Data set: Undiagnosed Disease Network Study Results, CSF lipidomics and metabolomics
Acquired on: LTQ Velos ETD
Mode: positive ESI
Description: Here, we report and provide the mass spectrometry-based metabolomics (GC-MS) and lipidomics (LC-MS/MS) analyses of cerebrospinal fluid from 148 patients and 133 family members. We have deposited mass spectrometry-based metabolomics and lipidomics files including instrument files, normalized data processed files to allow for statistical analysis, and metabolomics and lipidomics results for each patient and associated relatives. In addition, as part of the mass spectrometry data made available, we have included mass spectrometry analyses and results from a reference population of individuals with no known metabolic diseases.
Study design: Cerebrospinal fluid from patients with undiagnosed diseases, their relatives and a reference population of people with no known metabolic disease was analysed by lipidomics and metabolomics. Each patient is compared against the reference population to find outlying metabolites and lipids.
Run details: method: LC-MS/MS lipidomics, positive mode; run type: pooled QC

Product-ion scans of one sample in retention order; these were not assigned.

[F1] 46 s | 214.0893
80.9302 | 273; 157.1189 | 293; 158.1616 | 238; 170.1042 | 484;
172.0527 | 182; 184.9243 | 181; 193.0626 | 195; 195.1773 | 287;
196.1137 | 999; 197.1773 | 352

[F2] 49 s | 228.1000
74.0595 | 120; 100.1218 | 144; 164.8741 | 278; 169.2024 | 209;
182.0767 | 128; 187.0552 | 159; 192.2377 | 162; 193.0761 | 890;
210.2438 | 455; 211.2269 | 999

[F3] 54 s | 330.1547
186.0566 | 999; 207.2185 | 169; 238.3006 | 140; 258.1225 | 154;
271.2725 | 130; 272.1790 | 163; 286.1337 | 162; 293.9692 | 171;
312.1763 | 637; 313.1299 | 378

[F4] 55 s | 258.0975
135.9897 | 154; 186.0179 | 283; 190.0482 | 230; 196.1214 | 202;
198.0471 | 209; 201.2089 | 702; 216.1069 | 223; 216.8316 | 332;
240.1050 | 508; 241.1679 | 999

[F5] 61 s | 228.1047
128.9907 | 126; 138.0713 | 54; 139.1626 | 86; 164.1339 | 126;
164.9849 | 164; 169.1712 | 221; 174.1971 | 59; 182.1548 | 52;
193.2246 | 999; 210.1335 | 241

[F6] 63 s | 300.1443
81.0004 | 88; 168.1629 | 94; 214.9159 | 157; 226.0685 | 141;
240.1998 | 197; 240.9422 | 141; 241.9381 | 77; 243.0110 | 102;
282.1515 | 999; 283.1469 | 780

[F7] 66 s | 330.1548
145.1626 | 290; 186.0198 | 999; 207.1655 | 285; 238.2090 | 393;
245.0214 | 303; 258.0949 | 330; 270.0231 | 422; 272.1656 | 444;
312.3025 | 365; 313.1015 | 708

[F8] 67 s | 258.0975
58.9148 | 150; 110.1166 | 159; 197.9608 | 430; 199.0972 | 226;
200.0314 | 335; 216.2389 | 258; 220.0558 | 238; 230.2807 | 331;
240.0405 | 999; 241.1827 | 987

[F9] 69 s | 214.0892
81.0607 | 431; 126.1031 | 479; 154.1047 | 519; 157.0156 | 392;
157.9561 | 180; 170.0703 | 249; 172.0446 | 285; 172.9921 | 402;
196.2354 | 999; 197.1963 | 844

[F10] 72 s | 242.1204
157.1401 | 181; 182.0445 | 646; 182.8721 | 187; 184.1399 | 212;
198.0993 | 361; 200.1468 | 398; 201.0420 | 318; 206.2176 | 145;
224.2082 | 975; 225.1402 | 999

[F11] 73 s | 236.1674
104.0458 | 999; 159.1273 | 102; 171.1564 | 97; 176.1764 | 16;
177.1282 | 19; 179.0949 | 14; 180.1450 | 16; 218.1204 | 183;
219.1250 | 34; 233.1160 | 16

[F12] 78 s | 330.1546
145.0291 | 65; 186.0906 | 188; 220.2776 | 40; 238.2333 | 39;
244.9788 | 54; 258.1063 | 62; 270.0547 | 59; 312.3124 | 100;
313.1698 | 87; 330.1497 | 999

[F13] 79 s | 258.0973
198.8974 | 231; 200.0442 | 273; 201.1861 | 105; 214.0995 | 100;
216.0534 | 262; 223.1609 | 318; 232.8760 | 100; 240.0723 | 664;
241.2028 | 999; 241.8573 | 132

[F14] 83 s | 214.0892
99.9758 | 240; 117.0023 | 184; 141.8659 | 210; 154.0702 | 587;
169.2081 | 199; 171.1103 | 188; 172.9552 | 209; 195.1927 | 135;
196.1242 | 599; 196.9935 | 999

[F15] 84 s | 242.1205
80.9991 | 250; 156.9975 | 228; 165.0085 | 230; 182.0746 | 671;
183.0641 | 999; 183.8488 | 482; 196.1925 | 707; 197.9297 | 485;
224.1667 | 930; 225.0902 | 541

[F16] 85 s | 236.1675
56.0870 | 20; 96.9441 | 10; 104.0982 | 999; 159.0648 | 86;
171.1594 | 145; 176.0789 | 25; 178.1082 | 19; 195.0662 | 16;
201.2137 | 28; 218.1662 | 144

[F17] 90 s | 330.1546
145.1393 | 308; 186.0783 | 999; 245.0068 | 339; 258.0963 | 406;
270.1042 | 331; 270.9590 | 192; 294.0049 | 169; 311.0580 | 153;
311.9610 | 249; 313.1808 | 482

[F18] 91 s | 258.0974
172.9048 | 366; 183.2029 | 439; 186.1104 | 254; 197.2375 | 436;
198.0269 | 357; 201.2220 | 418; 216.9247 | 493; 240.1159 | 999;
240.9947 | 989; 245.9765 | 281

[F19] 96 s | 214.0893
154.1330 | 155; 155.0862 | 92; 157.1870 | 155; 158.1404 | 190;
168.1082 | 86; 171.2052 | 96; 172.0272 | 128; 172.9756 | 461;
196.1268 | 999; 197.1330 | 380

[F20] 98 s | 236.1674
104.0823 | 999; 159.1558 | 50; 171.2011 | 124; 176.1431 | 13;
178.2024 | 13; 195.0308 | 21; 195.8419 | 17; 208.1786 | 14;
218.2334 | 155; 219.1879 | 17

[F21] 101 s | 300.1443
168.0625 | 307; 186.2285 | 167; 214.7628 | 305; 226.1028 | 138;
240.1250 | 397; 241.0397 | 245; 242.0376 | 136; 264.0519 | 345;
282.0895 | 999; 283.1384 | 989

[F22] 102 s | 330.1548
145.1256 | 330; 186.0966 | 999; 207.1421 | 258; 244.9691 | 255;
269.9774 | 375; 270.8980 | 274; 272.1753 | 280; 293.9948 | 202;
311.6930 | 154; 313.2056 | 415

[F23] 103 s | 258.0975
141.1756 | 211; 167.9895 | 305; 198.1881 | 300; 199.0293 | 266;
200.1027 | 181; 201.2454 | 121; 213.1911 | 258; 217.1545 | 144;
240.2488 | 545; 241.2065 | 999

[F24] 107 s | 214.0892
154.0243 | 270; 155.1936 | 400; 158.0909 | 141; 170.0100 | 163;
172.9233 | 444; 178.1989 | 208; 180.1952 | 243; 192.2471 | 128;
196.1908 | 999; 197.1981 | 451

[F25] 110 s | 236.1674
104.1311 | 999; 159.1293 | 64; 162.1263 | 13; 171.1742 | 152;
208.2647 | 15; 218.1609 | 159; 218.9646 | 12

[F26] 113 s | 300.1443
80.9775 | 213; 108.0631 | 173; 215.0532 | 216; 240.8763 | 205;
254.1656 | 301; 255.1900 | 172; 259.0506 | 201; 272.3083 | 182;
282.2109 | 792; 283.3557 | 999

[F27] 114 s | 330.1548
145.1771 | 269; 186.0337 | 881; 207.1795 | 382; 213.1821 | 232;
270.1526 | 387; 270.9994 | 279; 286.1567 | 238; 293.9141 | 400;
312.2259 | 999; 313.1624 | 548

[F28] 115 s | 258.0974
153.0311 | 205; 186.0219 | 106; 199.1561 | 166; 199.9127 | 233;
215.1186 | 187; 217.0273 | 308; 226.1820 | 143; 236.0632 | 132;
240.2681 | 999; 241.1303 | 576

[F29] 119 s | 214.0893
88.0906 | 378; 138.0639 | 189; 157.0846 | 268; 158.1471 | 176;
161.1783 | 186; 172.9386 | 372; 186.2339 | 177; 195.1578 | 278;
196.2200 | 999; 197.0978 | 876

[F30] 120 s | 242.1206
81.0627 | 409; 169.1380 | 195; 182.1015 | 491; 183.1578 | 149;
196.1607 | 596; 200.0406 | 186; 200.9841 | 348; 213.9183 | 174;
224.1355 | 999; 225.1575 | 802
